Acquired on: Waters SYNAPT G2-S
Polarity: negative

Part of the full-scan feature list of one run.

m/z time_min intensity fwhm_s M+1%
127.040 0.84 2.2e3 4 -
190.072 0.84 1.7e3 3 -
290.088 0.84 1.5e3 4 -
271.057 0.84 1.4e3 4 -
251.077 0.84 1.1e3 4 -
200.056 0.84 6.4e2 6 -
111.045 0.84 6.4e2 5 -
132.067 0.84 2.5e2 6 -
173.056 0.85 3.5e3 4 -
145.025 0.85 3.5e3 4 -
156.030 0.85 1.9e3 6 -
195.051 0.85 1.7e3 5 -
174.041 0.85 1.6e3 6 -
140.036 0.85 1.5e3 4 -
112.040 0.85 8.4e2 8 -
163.061 0.85 4.0e2 4 -
114.056 0.85 4.0e2 4 -
312.021 0.85 3.3e2 4 -
260.971 0.85 3.2e2 4 -
245.078 0.87 4.4e3 5 -
130.050 0.87 2.9e3 4 -
297.119 0.87 2.3e3 4 -
224.024 0.87 1.4e3 4 -
473.047 0.87 1.3e3 4 -
359.050 0.87 1.1e3 5 -
335.092 0.87 6.2e2 3 -
110.025 0.87 5.6e2 4 -
359.157 0.87 4.9e2 5 -
323.028 0.89 4.1e3 6 -
287.041 0.89 4.0e3 6 17
191.002 0.89 3.4e3 3 -
113.024 0.89 2.7e3 4 -
389.109 0.89 2.6e3 4 25
305.018 0.89 2.6e3 5 -
362.051 0.89 2.6e3 6 -
111.019 0.89 1.9e3 7 -
329.088 0.89 1.8e3 5 23
236.023 0.89 1.7e3 3 -
206.013 0.89 1.7e3 6 -
131.034 0.89 1.7e3 6 -
141.019 0.89 1.6e3 4 -
249.055 0.89 1.2e3 7 -
216.051 0.89 9.7e2 6 -
367.036 0.89 8.5e2 3 -
182.997 0.89 7.4e2 6 -
284.045 0.89 6.3e2 5 -
212.093 0.89 6.0e2 3 -
390.036 0.89 5.5e2 7 -
142.051 0.89 5.0e2 5 -
248.025 0.89 4.9e2 5 -
217.083 0.89 4.4e2 5 -
186.040 0.89 3.7e2 7 -
154.051 0.89 3.4e2 7 -
145.014 0.91 3.4e3 6 -
133.050 0.91 2.1e3 5 -
160.061 0.91 1.9e3 9 -
218.013 0.91 1.7e3 4 -
551.162 0.91 1.3e3 7 -
244.976 0.91 1.1e3 8 -
165.019 0.91 1.0e3 9 -
279.017 0.91 7.5e2 6 -
244.029 0.91 4.4e2 6 -
262.039 0.91 3.4e2 5 -
350.107 0.91 2.4e2 9 -
281.028 0.92 2.1e3 7 -
187.024 0.92 2.0e3 6 -
252.018 0.92 1.1e3 6 -
227.023 0.92 1.0e3 6 -
266.034 0.92 5.1e2 12 -
184.957 0.92 5.0e2 8 -
358.027 0.95 3.5e3 4 -
210.044 0.95 3.2e3 8 -
369.008 0.95 2.2e3 6 -
201.010 0.95 2.1e3 4 -
108.045 0.95 1.4e3 4 -
306.920 0.95 1.4e3 10 -
189.005 0.95 5.5e2 7 -
234.992 0.95 4.1e2 9 -
424.974 0.95 4.0e2 7 -
421.002 0.97 3.3e3 3 -
387.018 0.97 2.9e3 5 -
338.050 0.97 2.1e3 5 -
130.998 0.97 2.0e3 6 -
477.125 0.97 1.8e3 7 -
322.894 0.97 1.5e3 10 -
402.991 0.97 1.4e3 5 -
343.028 0.97 1.3e3 7 -
154.998 0.97 8.6e2 8 -
284.938 0.97 8.0e2 8 -
417.037 0.97 5.7e2 6 -
435.077 0.97 4.3e2 6 -
324.891 0.97 3.8e2 8 -
418.110 0.99 2.3e3 3 -
245.012 0.99 2.1e3 5 -
611.044 0.99 2.1e3 7 -
219.992 0.99 2.0e3 5 -
173.093 0.99 2.0e3 4 -
216.099 0.99 1.3e3 7 -
206.997 0.99 1.1e3 6 -
305.051 0.99 1.0e3 4 -
442.985 0.99 9.9e2 4 -
458.960 0.99 7.5e2 4 -
383.047 0.99 6.0e2 4 -
131.082 0.99 5.8e2 9 -
203.973 0.99 3.8e2 12 -
486.051 0.99 3.3e2 5 -
262.093 0.99 2.9e2 8 -
400.098 0.99 2.4e2 11 -
419.120 1.00 2.9e3 4 -
368.059 1.00 9.1e2 7 -
126.056 1.00 7.8e2 8 -
345.973 1.00 5.3e2 4 -
250.038 1.00 5.0e2 3 -
400.008 1.00 4.4e2 4 -
223.029 1.00 4.1e2 4 -
418.038 1.00 3.7e2 7 -
116.035 1.00 3.5e2 10 -
559.042 1.00 2.6e2 5 -
195.033 1.02 2.6e3 4 -
243.062 1.02 2.1e3 4 -
187.072 1.02 2.1e3 6 -
102.056 1.02 2.0e3 3 -
151.040 1.02 2.0e3 3 -
472.151 1.02 1.8e3 3 -
470.095 1.02 1.7e3 8 -
141.019 1.02 1.4e3 7 -
181.012 1.02 1.2e3 6 -
321.083 1.02 9.8e2 5 -
100.076 1.02 7.0e2 8 -
146.045 1.02 5.6e2 5 -
218.049 1.02 5.5e2 9 -
470.128 1.02 2.9e2 7 -
524.113 1.04 3.7e3 3 -
142.051 1.04 3.5e3 4 -
233.013 1.04 2.6e3 3 -
100.040 1.04 2.3e3 5 -
186.041 1.04 1.5e3 4 -
293.034 1.04 1.4e3 4 -
133.050 1.04 1.2e3 4 -
324.075 1.04 1.1e3 5 -
177.040 1.04 1.1e3 4 -
383.120 1.04 8.9e2 5 -
234.008 1.04 5.8e2 6 -
115.003 1.04 5.5e2 6 -
348.088 1.04 3.1e2 4 -
290.925 1.04 3.0e2 19 -
189.040 1.05 4.3e3 3 -
180.067 1.05 3.7e3 4 -
551.164 1.05 1.7e3 6 -
382.137 1.05 1.4e3 3 -
236.972 1.05 1.1e3 7 -
364.127 1.05 1.1e3 3 -
329.051 1.05 1.0e3 5 -
306.901 1.05 5.3e2 6 -
305.088 1.05 4.7e2 3 -
323.020 1.05 4.5e2 5 -
295.059 1.05 3.5e2 5 -
282.006 1.07 3.8e3 3 -
160.061 1.07 2.3e3 4 -
279.072 1.07 1.9e3 4 -
168.981 1.07 1.4e3 7 -
231.099 1.07 1.3e3 3 -
303.082 1.07 8.5e2 7 -
221.068 1.07 8.1e2 6 -
124.040 1.07 3.0e2 14 -
113.024 1.09 4.3e3 8 -
351.120 1.09 3.9e3 4 -
354.084 1.09 3.7e3 4 15
230.067 1.09 1.2e3 7 -
253.039 1.09 1.1e3 8 -
296.118 1.09 1.0e3 5 -
234.992 1.09 9.6e2 5 -
131.035 1.09 9.6e2 6 -
193.035 1.09 8.5e2 9 -
497.113 1.09 6.6e2 10 -
398.070 1.09 4.1e2 9 -
257.078 1.11 2.7e3 7 -
289.057 1.11 2.0e3 5 -
217.977 1.11 1.8e3 5 -
173.986 1.11 1.8e3 6 -
418.110 1.11 1.5e3 4 -
227.115 1.11 1.4e3 6 -
128.071 1.11 1.2e3 5 -
257.028 1.11 1.1e3 5 -
310.096 1.11 1.0e3 5 -
135.030 1.11 1.0e3 7 -
103.040 1.11 9.9e2 5 -
396.054 1.11 8.3e2 6 -
203.998 1.11 8.2e2 7 -
549.112 1.11 6.0e2 6 -
207.015 1.11 5.6e2 7 -
138.019 1.11 4.5e2 11 -
583.179 1.11 4.1e2 7 -
205.070 1.11 2.8e2 8 -
100.040 1.13 3.0e3 5 -
305.053 1.13 1.9e3 6 -
188.986 1.13 1.6e3 15 -
190.965 1.13 1.5e3 5 -
186.041 1.13 1.4e3 5 -
344.040 1.13 9.9e2 6 -
